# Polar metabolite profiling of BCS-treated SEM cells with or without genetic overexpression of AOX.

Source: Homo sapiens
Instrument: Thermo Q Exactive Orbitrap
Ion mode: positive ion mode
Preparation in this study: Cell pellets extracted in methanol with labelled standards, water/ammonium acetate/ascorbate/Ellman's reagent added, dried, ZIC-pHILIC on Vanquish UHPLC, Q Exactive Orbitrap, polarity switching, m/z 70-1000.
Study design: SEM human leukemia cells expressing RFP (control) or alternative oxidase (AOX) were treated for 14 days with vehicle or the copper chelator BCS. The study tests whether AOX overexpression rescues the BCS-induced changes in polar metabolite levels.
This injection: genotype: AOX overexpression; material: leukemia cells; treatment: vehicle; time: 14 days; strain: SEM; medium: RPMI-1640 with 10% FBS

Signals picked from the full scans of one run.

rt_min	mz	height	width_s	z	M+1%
8.83	247.087	4.4e4	15	-	-
8.83	74.023	3.7e4	10	-	-
8.86	175.072	4.4e5	10	-	-
8.86	128.143	4.0e5	89	-	-
8.86	294.108	3.9e5	9	1	24
8.86	362.082	3.1e5	9	-	-
8.86	284.105	2.4e5	7	-	-
8.86	296.064	1.4e5	6	-	-
8.86	688.105	1.3e5	6	-	-
8.86	176.080	1.0e5	7	-	-
8.86	110.289	5.3e4	7	-	-
8.86	179.106	4.8e4	24	-	-
8.88	249.107	1.3e5	13	-	-
8.88	111.074	4.5e4	13	-	-
8.91	259.107	4.9e5	9	-	-
8.91	104.106	4.3e5	9	-	-
8.91	164.090	4.0e5	24	-	-
8.91	98.984	2.6e5	10	-	-
8.91	441.128	2.3e5	7	-	-
8.91	86.096	2.0e5	9	-	-
8.91	297.091	1.8e5	4	-	-
8.91	134.081	1.7e5	16	-	-
8.91	71.073	1.2e5	7	-	-
8.91	309.128	1.1e5	10	-	-
8.91	117.075	1.1e5	19	-	-
8.91	141.138	9.3e4	39	-	-
8.91	421.320	9.2e4	15	-	-
8.91	143.154	8.0e4	35	-	-
8.91	82.052	6.5e4	15	-	-
8.93	184.073	5.1e5	13	-	-
8.93	214.032	3.4e5	9	-	-
8.93	416.058	3.2e5	9	-	-
8.93	230.078	2.6e5	9	-	-
8.93	297.056	2.0e5	9	-	-
8.93	120.055	1.5e5	13	-	-
8.93	508.052	1.3e5	6	-	-
8.93	157.073	1.3e5	21	-	-
8.93	319.062	1.3e5	9	-	-
8.93	233.026	1.2e5	7	-	-
8.93	292.972	1.2e5	13	-	-
8.93	127.019	1.1e5	10	-	-
8.93	194.102	1.1e5	16	-	-
8.93	456.059	1.1e5	13	-	-
8.93	227.102	9.0e4	15	-	-
8.93	272.137	9.0e4	21	-	-
8.93	101.015	7.6e4	9	-	-
8.93	214.099	7.5e4	25	-	-
8.93	107.070	6.6e4	42	-	-
8.93	759.212	5.9e4	30	-	-
8.93	195.137	5.5e4	12	-	-
8.96	204.043	5.4e5	35	-	-
8.96	143.056	5.0e5	6	-	-
8.96	773.068	4.9e5	10	-	-
8.96	200.024	4.7e5	19	-	-
8.96	523.046	4.7e5	10	-	-
8.96	398.030	4.4e5	12	-	-
8.96	398.015	3.6e5	18	-	-
8.96	231.097	2.9e5	15	-	-
8.96	208.045	2.7e5	15	-	-
8.96	273.018	2.6e5	10	-	-
8.96	400.014	2.3e5	13	-	-
8.96	84.043	1.9e5	13	-	-
8.96	736.095	1.8e5	12	-	-
8.96	284.096	1.8e5	13	-	-
8.96	775.064	1.7e5	7	-	-
8.96	258.054	1.6e5	16	-	-
8.96	568.054	1.4e5	12	-	-
8.96	266.086	1.3e5	9	-	-
8.96	450.034	1.1e5	10	-	-
8.96	182.026	1.0e5	9	-	-
8.96	449.049	1.0e5	10	-	-
8.96	243.054	1.0e5	10	-	-
8.96	293.040	9.7e4	10	-	-
8.96	345.054	8.8e4	6	-	-
8.96	83.270	8.6e4	16	-	-
8.96	171.101	8.5e4	13	-	-
8.96	684.194	8.2e4	28	-	-
8.96	883.089	8.0e4	7	-	-
8.96	253.179	7.9e4	24	-	-
8.96	460.018	7.5e4	10	-	-
8.96	155.014	7.1e4	12	-	-
8.96	306.081	7.0e4	9	-	-
8.98	387.034	4.9e5	7	2	32
8.98	333.568	4.2e5	4	-	-
8.98	156.029	3.8e5	12	-	-
8.98	626.074	3.6e5	7	-	-
8.98	214.090	3.3e5	15	-	-
8.98	233.076	3.2e5	24	-	-
8.98	127.021	2.2e5	12	-	-
8.98	414.058	2.1e5	16	-	-
8.98	405.206	2.1e5	10	-	-
8.98	310.038	1.9e5	15	-	-
8.98	362.019	1.9e5	15	-	-
8.98	270.053	1.7e5	16	-	-
8.98	861.105	1.6e5	7	-	-
8.98	449.035	1.5e5	10	-	-
8.98	263.075	1.5e5	10	-	-
8.98	128.034	1.3e5	27	-	-
8.98	504.552	1.3e5	9	-	-
8.98	215.066	1.2e5	13	-	-
